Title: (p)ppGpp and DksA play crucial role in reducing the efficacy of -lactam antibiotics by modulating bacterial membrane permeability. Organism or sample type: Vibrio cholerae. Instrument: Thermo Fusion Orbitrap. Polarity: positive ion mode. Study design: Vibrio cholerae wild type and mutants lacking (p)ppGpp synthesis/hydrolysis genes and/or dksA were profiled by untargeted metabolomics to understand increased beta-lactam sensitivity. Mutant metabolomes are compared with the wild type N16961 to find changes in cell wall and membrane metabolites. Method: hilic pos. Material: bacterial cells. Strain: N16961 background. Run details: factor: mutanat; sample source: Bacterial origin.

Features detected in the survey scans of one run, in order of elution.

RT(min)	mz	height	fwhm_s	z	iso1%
7.01	364.7330	1.4e4	7	-	-
7.01	372.7462	1.3e4	7	-	-
7.01	408.7228	1.1e4	5	-	-
7.01	136.1050	8.2e3	53	-	-
7.01	199.2057	8.0e3	50	-	-
7.01	508.6793	6.5e3	18	-	-
7.01	249.0636	6.3e3	7	-	-
7.01	286.2378	5.6e3	20	-	-
7.04	324.7404	3.4e4	9	-	-
7.04	326.7380	2.7e4	11	-	-
7.04	426.6943	1.7e4	5	-	-
7.04	380.7068	1.7e4	5	-	-
7.04	244.7919	1.4e4	9	-	-
7.07	250.8078	7.2e4	12	-	-
7.07	476.7442	6.9e4	11	-	-
7.07	306.7743	6.8e4	11	-	-
7.07	414.7438	5.2e4	11	-	-
7.07	638.7009	5.2e4	11	-	-
7.07	350.7641	5.0e4	11	-	-
7.07	388.7200	4.6e4	11	-	-
7.07	576.7004	4.1e4	9	-	-
7.07	612.6768	3.9e4	11	-	-
7.07	676.6566	3.9e4	9	-	-
7.07	450.7204	3.7e4	11	-	-
7.07	550.6765	3.5e4	11	-	-
7.07	650.6329	3.5e4	9	-	-
7.07	308.7720	3.3e4	11	-	-
7.07	640.6986	3.0e4	9	-	-
7.07	452.7181	3.0e4	11	-	-
7.07	390.7177	3.0e4	11	-	-
7.07	278.8297	2.8e4	11	-	-
7.07	252.8056	2.8e4	12	-	-
7.07	338.8319	2.6e4	11	-	-
7.07	652.6307	2.5e4	7	-	-
7.07	352.7618	2.4e4	11	-	-
7.07	614.6750	2.4e4	11	-	-
7.07	169.0374	2.4e4	14	-	-
7.07	416.7419	2.4e4	9	-	-
7.07	678.6544	2.2e4	9	-	-
7.07	552.6745	2.0e4	11	-	-
7.07	812.5897	1.9e4	7	-	-
7.07	438.7883	1.8e4	9	-	-
7.07	317.1150	1.4e4	16	-	-
7.07	312.8083	1.3e4	9	-	-
7.10	316.7856	7.8e4	11	-	-
7.10	231.0993	6.8e4	12	-	-
7.10	138.9195	4.9e4	9	-	-
7.10	234.8399	4.7e4	11	-	-
7.10	370.7539	3.6e4	11	-	-
7.10	476.7628	3.4e4	7	-	-
7.10	378.7860	3.2e4	11	-	-
7.10	478.7421	2.8e4	9	-	-
7.10	483.0760	2.5e4	12	-	-
7.10	79.9899	2.2e4	14	-	-
7.10	648.6538	1.9e4	7	-	-
7.10	514.7001	1.8e4	9	-	-
7.10	404.7513	1.8e4	7	-	-
7.10	676.6752	1.8e4	7	-	-
7.10	538.7449	1.5e4	9	-	-
7.12	310.8473	8.2e4	7	-	-
7.12	418.8537	8.0e4	9	-	-
7.12	180.8715	8.0e4	9	-	-
7.12	474.7835	7.7e4	7	-	-
7.12	428.7957	7.5e4	7	-	-
7.12	348.7848	7.5e4	9	-	-
7.12	474.7649	7.1e4	9	-	-
7.12	516.8303	7.1e4	7	-	-
7.12	271.1306	7.0e4	12	1	16
7.12	140.9365	6.7e4	9	-	-
7.12	266.8392	6.5e4	9	-	-
7.12	124.9227	6.3e4	9	-	-
7.12	276.8504	6.1e4	9	-	-
7.12	432.8509	6.1e4	7	-	-
7.12	456.7907	6.0e4	7	-	-
7.12	388.8606	5.5e4	7	-	-
7.12	634.7424	5.5e4	7	-	-
7.12	376.8067	5.3e4	7	-	-
7.12	534.7860	5.1e4	7	-	-
7.12	446.7618	4.9e4	7	-	-
7.12	114.8939	4.6e4	11	-	-
7.12	406.8267	4.6e4	7	-	-
7.12	294.8799	4.4e4	7	-	-
7.12	336.8715	4.2e4	7	-	-
7.12	414.7625	4.2e4	9	-	-
7.12	350.7826	4.1e4	9	-	-
7.12	572.7419	3.9e4	7	-	-
7.12	278.8661	3.6e4	7	-	-
7.12	448.7593	3.6e4	7	-	-
7.12	674.6774	3.6e4	9	-	-
7.12	360.8124	3.5e4	7	-	-
7.12	636.7216	3.5e4	9	-	-
7.12	194.9047	3.4e4	7	-	-
7.12	268.8366	3.4e4	9	-	-
7.12	336.8526	3.3e4	7	-	-
7.12	654.7435	3.2e4	7	-	-
7.12	168.8622	3.1e4	11	-	-
7.12	510.7415	3.0e4	9	-	-
7.12	616.7869	2.9e4	7	-	-
7.12	210.8727	2.6e4	7	-	-
7.12	434.8298	2.4e4	9	-	-
7.12	448.7413	2.4e4	9	-	-
7.12	512.7209	2.4e4	9	-	-
7.12	536.7655	2.2e4	9	-	-
7.12	606.7568	2.1e4	7	-	-
7.12	450.7387	1.8e4	7	-	-
7.12	556.7664	1.6e4	7	-	-
7.12	329.1725	1.2e4	12	-	-
7.12	343.2246	1.0e4	12	-	-
7.12	457.2714	8.9e3	9	-	-
7.15	512.8743	4.7e4	9	-	-
7.15	289.1412	2.8e4	11	-	-
7.15	552.8094	2.2e4	7	-	-
7.15	453.1675	2.2e4	12	-	-
7.15	392.9059	1.9e4	9	-	-
7.15	116.8910	1.6e4	11	-	-
7.15	137.0340	1.6e4	7	-	-
7.15	357.2403	1.3e4	11	-	-
7.15	554.7888	1.3e4	7	-	-
7.18	276.9078	6.3e4	5	-	-
7.18	204.9276	6.2e4	5	-	-
7.18	454.8325	5.8e4	9	-	-
7.21	155.9742	5.0e4	5	-	-
7.24	142.9481	6.5e4	11	-	-
7.27	728.9151	8.1e4	9	-	-
7.27	810.9187	7.9e4	9	-	-
7.27	520.9196	7.9e4	7	-	-
7.27	668.8940	7.6e4	7	-	-
7.27	202.9434	7.3e4	11	-	-
7.27	542.9275	7.3e4	7	-	-
7.27	586.8914	6.9e4	7	-	-
7.27	438.9164	6.4e4	9	-	-
7.27	432.9217	6.2e4	9	-	-
7.27	246.9331	6.2e4	18	-	-
7.27	712.9204	6.1e4	14	-	-
7.27	460.9241	5.4e4	7	-	-
7.27	624.9307	5.3e4	9	-	-
7.27	630.9174	5.0e4	7	-	-
7.27	492.9426	4.9e4	14	-	-
7.27	706.9333	4.7e4	7	-	-
7.27	82.9450	3.1e4	7	-	-
7.27	366.9496	2.7e4	14	-	-
7.30	832.9002	7.8e4	14	-	-
7.30	760.9326	7.3e4	14	-	-
7.30	584.9434	7.0e4	9	-	-
7.30	842.9357	6.5e4	14	-	-
7.30	861.9213	5.9e4	7	-	-
7.30	794.9234	5.5e4	14	-	-
7.30	187.0265	5.1e4	12	-	-
7.30	801.9317	4.6e4	9	-	-
7.30	502.9712	4.5e4	14	-	-
7.30	105.0057	4.5e4	18	-	-
7.30	527.9780	3.9e4	10	-	-
7.30	708.4492	3.5e4	7	-	-
7.30	162.9509	3.4e4	19	-	-
7.30	608.9354	3.1e4	14	-	-
7.30	104.9824	2.9e4	14	-	-
7.30	952.9432	2.7e4	7	-	-
7.33	830.9522	8.2e4	10	-	-
7.33	797.4603	7.9e4	12	2	48
7.33	838.4621	7.8e4	10	-	-
7.33	704.9793	7.8e4	14	-	-
7.33	742.9673	7.5e4	14	-	-
7.33	748.9491	6.8e4	12	-	-
7.33	789.9513	6.8e4	12	-	-
7.33	920.4654	6.3e4	10	-	-
7.33	737.4706	6.2e4	9	-	-
7.33	543.9417	6.1e4	10	-	-
7.33	270.9775	5.9e4	16	-	-
7.33	486.9765	5.6e4	10	-	-
7.33	727.4379	5.6e4	10	2	106
7.33	502.9402	5.6e4	14	-	-
7.33	625.9448	5.6e4	12	-	-
7.33	768.4394	5.5e4	10	-	-
7.33	924.9382	5.5e4	10	-	-
7.33	731.9550	5.4e4	9	-	-
7.33	567.9488	5.3e4	9	-	-
7.33	902.9234	5.1e4	12	-	-
7.33	719.9735	5.1e4	9	-	-
7.33	328.9542	5.1e4	16	-	-
7.33	649.9517	5.0e4	12	-	-
7.33	661.9322	4.1e4	12	-	-
7.33	328.9361	3.9e4	16	-	-
7.33	532.4631	3.6e4	9	-	-
7.33	994.9577	3.5e4	7	-	-
7.33	491.4613	3.2e4	7	-	-
7.33	203.0811	2.1e4	16	-	-
7.36	269.0531	7.2e4	16	-	-
7.36	602.4850	6.8e4	10	-	-
7.36	643.4867	6.8e4	9	-	-
7.36	931.9440	6.7e4	12	-	-
7.36	941.9765	6.3e4	9	-	-
7.36	186.9640	5.9e4	18	-	-
7.36	410.9570	5.1e4	14	-	-
7.36	568.9796	5.0e4	10	-	-
7.36	608.9498	5.0e4	12	-	-
7.36	404.9732	4.9e4	12	-	-
7.36	655.4669	4.8e4	9	-	-
7.36	982.9791	4.6e4	9	-	-
7.36	598.9904	4.6e4	12	-	-
7.36	809.4411	4.4e4	10	-	-
7.36	614.4657	4.3e4	9	-	-
7.36	434.9841	3.1e4	14	-	-
7.36	351.0830	2.9e4	12	-	-
7.39	725.4898	6.4e4	9	-	-
7.39	937.5054	6.0e4	7	-	-
7.39	597.5125	5.5e4	7	-	-
7.39	492.9601	5.0e4	12	-	-
7.39	778.4719	4.6e4	9	-	-
7.39	478.9790	4.6e4	9	-	-
7.39	970.9977	4.6e4	7	-	-
7.39	672.5075	4.0e4	7	-	-
7.39	322.9703	3.8e4	10	-	-
7.39	819.4733	3.4e4	9	-	-
7.42	215.1254	8.0e4	26	-	-
7.42	555.9675	7.4e4	12	-	-
7.42	255.1568	7.4e4	19	-	-
7.42	929.9963	6.6e4	9	-	-
7.42	684.4882	6.4e4	10	-	-
7.42	696.4686	5.6e4	9	-	-
7.42	848.4943	5.1e4	9	-	-
7.42	871.9543	5.0e4	9	-	-
7.42	467.1022	4.8e4	19	-	-
7.42	574.9632	4.6e4	10	-	-
7.42	590.0030	4.1e4	9	-	-
7.42	860.4750	3.8e4	9	-	-
7.42	787.9610	3.8e4	12	-	-
7.42	105.0028	3.5e4	18	-	-
7.42	990.4881	3.3e4	7	-	-
7.42	185.1149	3.2e4	16	-	-
7.45	681.9407	8.1e4	5	-	-
7.45	576.4786	7.3e4	9	-	-
7.45	882.9552	7.2e4	12	-	-
7.45	763.9437	7.0e4	14	-	-
7.45	458.9704	6.9e4	16	-	-
7.45	547.4575	5.5e4	12	-	-
7.45	516.9663	5.3e4	9	-	-
7.45	187.0273	5.0e4	9	-	-
7.45	598.9690	4.2e4	16	-	-
7.45	804.9460	4.1e4	12	-	-
7.45	554.9999	3.8e4	14	-	-
7.45	845.9471	3.5e4	11	-	-
7.48	602.9222	7.1e4	16	-	-
7.48	382.9495	6.2e4	5	-	-
7.50	332.8949	6.3e4	5	-	-
7.50	226.9305	3.6e4	7	-	-
7.50	284.8892	3.2e4	11	-	-
7.53	226.9046	7.2e4	7	-	-
7.53	308.8504	6.0e4	9	-	-
7.53	146.9256	4.9e4	12	-	-
7.53	334.8742	4.4e4	7	-	-
7.53	258.9358	3.0e4	9	-	-
7.53	392.8327	1.9e4	7	-	-
7.53	284.8633	1.9e4	5	-	-
7.53	348.8430	1.8e4	9	-	-
7.53	220.9414	1.7e4	9	-	-
7.53	282.8970	1.7e4	16	-	-
7.53	454.8332	1.6e4	7	-	-
7.53	324.8817	1.4e4	7	-	-
7.53	396.8747	1.4e4	5	-	-
7.53	390.8535	1.4e4	7	-	-
7.53	244.8707	1.3e4	9	-	-
7.53	366.8088	1.3e4	11	-	-
7.53	268.9023	1.2e4	9	-	-
7.53	560.7974	1.2e4	5	-	-
7.53	312.8922	1.2e4	7	-	-
7.53	516.8335	1.0e4	7	-	-
7.53	286.8605	9.4e3	7	-	-
7.53	80.9539	8.0e3	16	-	-
7.56	242.8786	4.9e4	11	-	-
7.56	202.8860	2.3e4	14	-	-
7.56	310.8476	2.0e4	9	-	-
7.56	300.8372	1.9e4	11	-	-
7.56	273.1672	1.8e4	16	-	-
7.56	260.8448	1.8e4	14	-	-
7.56	348.8688	1.7e4	11	-	-
7.56	364.8168	1.0e4	11	-	-
7.56	368.8062	9.8e3	9	-	-
7.56	370.8508	8.6e3	11	-	-
7.56	434.8302	8.4e3	14	-	-
7.56	554.7895	7.0e3	7	-	-
7.59	324.8244	3.3e4	14	-	-
7.59	306.8582	2.1e4	11	-	-
7.59	350.8481	1.7e4	9	-	-
7.59	300.8631	1.6e4	23	-	-
7.59	111.0554	1.5e4	105	-	-
7.59	244.8757	1.4e4	9	-	-
7.59	274.2741	1.1e4	128	-	-
7.59	382.7827	1.1e4	16	-	-
7.59	470.8071	9.2e3	11	-	-
7.59	408.8066	9.0e3	9	-	-
7.59	366.8219	8.4e3	20	-	-
7.59	328.8661	8.0e3	7	-	-
7.59	320.8005	7.6e3	18	-	-
7.59	202.8920	5.9e3	23	-	-
7.62	266.8657	5.2e4	16	-	-
7.62	258.8525	3.1e4	23	-	-
7.62	318.8085	1.3e4	18	-	-
7.62	262.8417	1.1e4	14	-	-
7.62	260.8497	1.1e4	18	-	-
7.62	318.8033	9.3e3	11	-	-
7.62	384.7803	9.2e3	14	-	-
7.62	268.8638	8.5e3	9	-	-
7.62	400.7544	8.1e3	23	-	-
7.62	194.8729	8.0e3	21	-	-
7.62	548.7814	6.6e3	20	-	-
7.62	302.8605	6.4e3	14	-	-
7.62	298.8710	6.4e3	48	-	-
7.62	544.7396	6.0e3	14	-	-
7.62	236.8835	5.9e3	12	-	-
7.62	315.2121	5.7e3	103	-	-
7.62	444.7834	5.6e3	11	-	-
7.62	446.7626	5.3e3	11	-	-
7.65	200.8939	3.9e4	28	-	-
7.65	162.8995	3.1e4	60	-	-
7.65	316.8112	2.0e4	18	-	-
7.65	138.9383	1.8e4	35	-	-
7.65	131.1180	1.1e4	103	-	-
7.65	302.8424	1.0e4	20	-	-
7.65	203.0811	1.0e4	366	-	-
7.65	398.7568	9.9e3	16	-	-
7.65	322.8322	9.9e3	11	-	-
7.65	364.8428	9.5e3	14	-	-
7.65	340.8557	8.6e3	12	-	-
7.65	268.8055	7.9e3	46	-	-
7.65	522.7579	7.7e3	12	-	-
7.65	284.8378	7.7e3	18	-	-
7.65	422.8013	6.7e3	16	-	-
7.65	486.7811	6.4e3	18	-	-
7.65	402.7987	6.1e3	18	-	-
7.65	196.8700	5.5e3	9	-	-
7.68	180.9039	3.4e4	18	-	-
7.68	271.1307	1.6e4	131	-	-
7.68	278.8159	1.5e4	30	-	-
7.68	334.7774	1.0e4	21	-	-
7.68	356.8296	9.8e3	12	-	-
7.68	374.7955	8.1e3	27	-	-
7.68	380.7909	7.6e3	12	-	-
7.68	247.1653	7.1e3	48	-	-
7.68	424.7806	6.6e3	23	-	-
7.68	227.2230	5.8e3	133	-	-
7.68	386.8247	5.8e3	11	-	-
7.68	376.9313	5.6e3	25	-	-
7.68	476.7312	5.3e3	41	-	-
7.71	96.9219	2.9e4	64	-	-
7.71	282.8396	2.8e4	34	-	-
7.71	276.8187	2.1e4	28	-	-
7.71	218.8600	1.9e4	41	-	-
7.71	127.1231	1.7e4	39	-	-
7.71	98.9190	1.3e4	67	-	-
7.71	399.1447	1.3e4	16	-	-
7.71	336.7744	1.0e4	27	-	-
7.71	79.9899	7.2e3	18	-	-
7.74	340.7983	2.5e4	25	-	-
7.74	158.9220	2.1e4	73	-	-
7.74	156.0768	1.8e4	82	-	-
7.74	356.7722	1.3e4	48	-	-
7.74	316.8370	1.2e4	43	-	-
7.74	234.8913	1.1e4	41	-	-
7.74	334.7825	1.1e4	30	-	-
7.74	342.7959	9.4e3	27	-	-
7.74	318.8164	8.2e3	73	-	-
7.74	116.0529	7.7e3	112	-	-
7.74	460.7572	7.0e3	16	-	-
7.74	564.7553	7.0e3	35	-	-
7.74	108.0557	6.1e3	62	-	-
7.74	410.7069	5.8e3	21	-	-
7.74	314.7924	5.5e3	18	-	-
7.77	332.7851	1.6e4	41	-	-
7.77	238.8626	1.1e4	23	-	-
7.77	286.7766	1.1e4	67	-	-
7.77	276.8239	9.1e3	44	-	-
7.77	263.2493	8.3e3	64	-	-
7.77	358.7698	6.9e3	51	-	-
7.77	256.8338	5.5e3	35	-	-
7.80	393.2861	4.4e4	310	1	24
7.80	294.7899	1.3e4	50	-	-
7.80	376.7749	6.0e3	27	-	-
7.80	354.7459	5.4e3	28	-	-
7.80	226.1590	5.4e3	21	-	-
7.83	203.2230	7.5e4	307	-	-
7.83	432.2382	5.5e4	181	1	26
7.83	215.2230	3.3e4	177	-	-
7.83	352.7484	1.4e4	39	-	-
7.83	210.8469	1.1e4	48	-	-
7.83	270.8027	7.5e3	35	-	-
7.83	195.1225	7.5e3	23	-	-
7.83	418.7726	6.3e3	37	-	-
7.83	392.7489	6.2e3	60	-	-
7.83	144.1384	5.4e3	27	-	-
7.86	136.0618	4.8e4	742	-	-
7.86	348.7590	1.2e4	53	-	-
7.86	141.1387	1.2e4	14	-	-
7.86	350.7511	1.2e4	41	-	-
7.86	297.0582	9.7e3	158	-	-
7.86	473.2648	9.1e3	108	-	-
7.86	323.2986	8.0e3	199	-	-
7.86	360.9780	7.9e3	87	-	-
7.86	414.7308	6.9e3	39	-	-
7.86	102.0551	6.8e3	103	-	-
7.86	416.7282	6.6e3	35	-	-
